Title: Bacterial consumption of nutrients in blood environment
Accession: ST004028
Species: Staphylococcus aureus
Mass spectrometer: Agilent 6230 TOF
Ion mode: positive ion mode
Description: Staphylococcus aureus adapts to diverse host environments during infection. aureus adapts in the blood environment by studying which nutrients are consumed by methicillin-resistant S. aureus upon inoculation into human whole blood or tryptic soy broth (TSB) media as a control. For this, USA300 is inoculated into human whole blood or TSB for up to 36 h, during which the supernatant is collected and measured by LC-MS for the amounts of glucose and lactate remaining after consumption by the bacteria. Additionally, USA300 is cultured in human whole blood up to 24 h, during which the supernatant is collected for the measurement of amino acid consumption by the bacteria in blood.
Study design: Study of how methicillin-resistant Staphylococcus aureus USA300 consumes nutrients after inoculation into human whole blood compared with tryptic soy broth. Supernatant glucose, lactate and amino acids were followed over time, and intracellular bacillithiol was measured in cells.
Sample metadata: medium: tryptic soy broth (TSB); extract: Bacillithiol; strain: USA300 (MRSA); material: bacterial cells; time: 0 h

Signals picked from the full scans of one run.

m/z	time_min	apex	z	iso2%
325.038	20.56	7.2e3	-	-
313.998	20.57	1.5e4	-	-
142.070	20.57	1.2e4	-	-
246.123	20.59	1.7e4	-	-
192.071	20.59	1.4e4	-	-
212.104	20.59	9.7e3	-	-
216.085	20.59	9.6e3	-	-
218.149	20.59	8.1e3	-	-
57.069	20.59	7.6e3	-	-
277.130	20.62	1.3e4	-	-
187.005	20.62	1.0e4	-	-
235.105	20.64	1.7e4	-	-
234.114	20.64	1.3e4	-	-
199.092	20.64	1.2e4	-	-
279.130	20.67	1.6e4	-	-
149.576	20.67	1.2e4	-	-
291.107	20.67	1.1e4	-	-
413.227	20.67	9.2e3	-	-
312.018	20.67	7.5e3	-	-
112.552	20.69	1.6e4	-	-
185.590	20.69	8.5e3	-	-
145.009	20.69	7.1e3	-	-
192.083	20.71	1.1e4	-	-
381.210	20.71	8.6e3	-	-
369.209	20.71	7.2e3	-	-
321.031	20.72	8.3e3	-	-
352.954	20.74	1.2e4	-	-
175.034	20.74	1.0e4	-	-
287.087	20.74	1.0e4	-	-
147.003	20.74	9.4e3	-	-
234.110	20.76	1.4e4	-	-
323.160	20.76	1.2e4	-	-
273.086	20.76	1.1e4	-	-
133.559	20.77	9.7e3	-	-
215.114	20.79	2.6e4	-	-
132.084	20.79	2.1e4	-	-
192.120	20.79	8.9e3	-	-
121.555	20.79	8.0e3	-	-
256.122	20.79	7.2e3	-	-
246.066	20.81	2.6e4	-	-
278.205	20.81	2.1e4	-	-
322.185	20.81	1.9e4	-	-
200.052	20.81	1.4e4	-	-
172.086	20.81	1.2e4	-	-
293.040	20.81	7.4e3	-	-
80.046	20.82	3.1e4	-	-
278.214	20.82	1.7e4	-	-
314.001	20.82	1.4e4	-	-
307.129	20.82	1.4e4	-	-
127.069	20.84	3.3e4	-	-
199.089	20.84	1.2e4	-	-
172.084	20.86	1.0e4	-	-
198.108	20.89	2.3e4	-	-
192.069	20.91	1.3e4	-	-
185.594	20.91	9.7e3	-	-
345.016	20.91	8.5e3	-	-
199.126	20.91	8.2e3	-	-
223.106	20.94	2.3e4	-	-
232.106	20.94	1.7e4	-	-
204.021	20.96	1.4e4	-	-
146.573	20.96	7.2e3	-	-
312.027	20.96	7.1e3	-	-
281.141	20.97	1.5e4	-	-
280.156	20.97	1.1e4	-	-
293.040	20.97	8.1e3	-	-
215.115	20.99	2.5e4	-	-
302.970	20.99	1.3e4	-	-
199.091	20.99	1.2e4	-	-
319.143	20.99	9.1e3	-	-
272.100	21.01	1.3e4	-	-
351.183	21.01	8.0e3	-	-
149.576	21.02	1.2e4	-	-
240.126	21.02	1.1e4	-	-
252.991	21.06	9.7e3	-	-
76.034	21.07	1.8e4	-	-
287.093	21.07	1.1e4	-	-
151.126	21.07	8.0e3	-	-
276.084	21.09	1.2e4	-	-
199.126	21.09	7.6e3	-	-
249.105	21.11	2.4e4	-	-
314.000	21.11	1.4e4	-	-
323.159	21.11	1.2e4	-	-
159.078	21.11	8.9e3	-	-
279.133	21.12	1.6e4	-	-
277.130	21.12	1.3e4	-	-
248.150	21.14	7.2e3	-	-
134.084	21.16	2.3e4	-	-
182.091	21.16	1.8e4	-	-
224.103	21.16	1.1e4	-	-
264.099	21.16	8.6e3	-	-
159.005	21.17	1.6e4	-	-
520.343	21.17	8.0e3	-	-
80.046	21.19	3.2e4	-	-
234.112	21.21	1.4e4	-	-
159.000	21.21	1.4e4	-	-
280.158	21.22	1.0e4	-	-
192.119	21.22	8.8e3	-	-
279.212	21.22	7.9e3	-	-
228.097	21.24	3.1e4	-	-
235.111	21.24	1.6e4	-	-
381.214	21.24	7.6e3	-	-
145.007	21.24	7.2e3	-	-
172.087	21.26	1.1e4	-	-
150.571	21.27	8.5e3	-	-
362.982	21.27	8.1e3	-	-
76.034	21.29	1.7e4	-	-
321.026	21.29	1.1e4	-	-
369.200	21.29	9.1e3	-	-
254.115	21.29	8.8e3	-	-
196.095	21.31	1.6e4	-	-
268.127	21.31	1.1e4	-	-
288.113	21.31	1.0e4	-	-
329.158	21.31	8.9e3	-	-
316.976	21.31	8.3e3	-	-
121.554	21.31	7.9e3	-	-
232.151	21.32	9.2e3	-	-
266.114	21.32	8.2e3	-	-
276.990	21.34	8.9e3	-	-
241.095	21.36	3.5e4	-	-
189.066	21.36	8.0e3	-	-
297.160	21.37	1.5e4	-	-
212.101	21.37	1.1e4	-	-
113.051	21.37	9.7e3	-	-
329.162	21.37	9.2e3	-	-
246.065	21.39	2.6e4	-	-
223.103	21.39	2.4e4	-	-
204.021	21.39	1.3e4	-	-
254.110	21.39	9.4e3	-	-
151.126	21.39	8.0e3	-	-
200.054	21.41	1.3e4	-	-
280.163	21.41	1.1e4	-	-
185.597	21.41	8.9e3	-	-
369.060	21.41	7.2e3	-	-
144.564	21.41	7.1e3	-	-
285.113	21.42	1.5e4	-	-
337.051	21.42	1.4e4	-	-
199.093	21.42	1.2e4	-	-
132.084	21.44	2.2e4	-	-
200.007	21.44	1.8e4	-	-
381.210	21.44	8.7e3	-	-
250.177	21.44	7.5e3	-	-
278.206	21.46	2.1e4	-	-
76.037	21.46	1.9e4	-	-
262.087	21.46	1.6e4	-	-
213.103	21.47	1.8e4	-	-
252.989	21.47	1.1e4	-	-
266.114	21.47	7.9e3	-	-
264.098	21.47	7.5e3	-	-
256.117	21.47	7.4e3	-	-
159.007	21.49	1.6e4	-	-
287.092	21.49	1.1e4	-	-
281.143	21.51	1.4e4	-	-
296.160	21.51	9.8e3	-	-
276.994	21.51	8.1e3	-	-
209.187	21.51	7.8e3	-	-
185.591	21.52	9.6e3	-	-
399.246	21.52	9.4e3	-	-
293.137	21.54	3.2e4	-	-
198.104	21.54	2.1e4	-	-
316.979	21.54	8.3e3	-	-
189.064	21.54	8.1e3	-	-
246.065	21.56	2.6e4	-	-
262.082	21.56	1.5e4	-	-
305.118	21.56	1.1e4	-	-
216.086	21.56	9.0e3	-	-
233.077	21.57	2.0e4	-	-
279.130	21.57	1.6e4	-	-
288.108	21.57	8.7e3	-	-
319.143	21.57	8.5e3	-	-
276.991	21.59	9.4e3	-	-
170.074	21.61	1.6e4	-	-
246.123	21.61	1.5e4	-	-
277.128	21.62	1.3e4	-	-
270.118	21.62	1.3e4	-	-
279.213	21.62	7.6e3	-	-
188.059	21.64	2.2e4	-	-
192.120	21.66	8.7e3	-	-
121.555	21.66	7.7e3	-	-
191.545	21.66	7.0e3	-	-
302.971	21.69	1.3e4	-	-
325.163	21.69	1.1e4	-	-
329.161	21.69	9.1e3	-	-
246.073	21.71	2.5e4	-	-
151.126	21.71	7.9e3	-	-
262.089	21.72	1.5e4	-	-
323.160	21.72	1.2e4	-	-
154.072	21.72	7.3e3	-	-
321.029	21.74	9.3e3	-	-
208.559	21.74	8.6e3	-	-
264.104	21.74	8.3e3	-	-
145.007	21.74	7.1e3	-	-
185.593	21.76	8.7e3	-	-
281.140	21.77	1.4e4	-	-
147.004	21.77	7.6e3	-	-
159.079	21.79	7.4e3	-	-
291.106	21.81	1.1e4	-	-
256.120	21.81	7.9e3	-	-
292.145	21.82	7.5e3	-	-
246.072	21.84	2.4e4	-	-
248.085	21.84	1.4e4	-	-
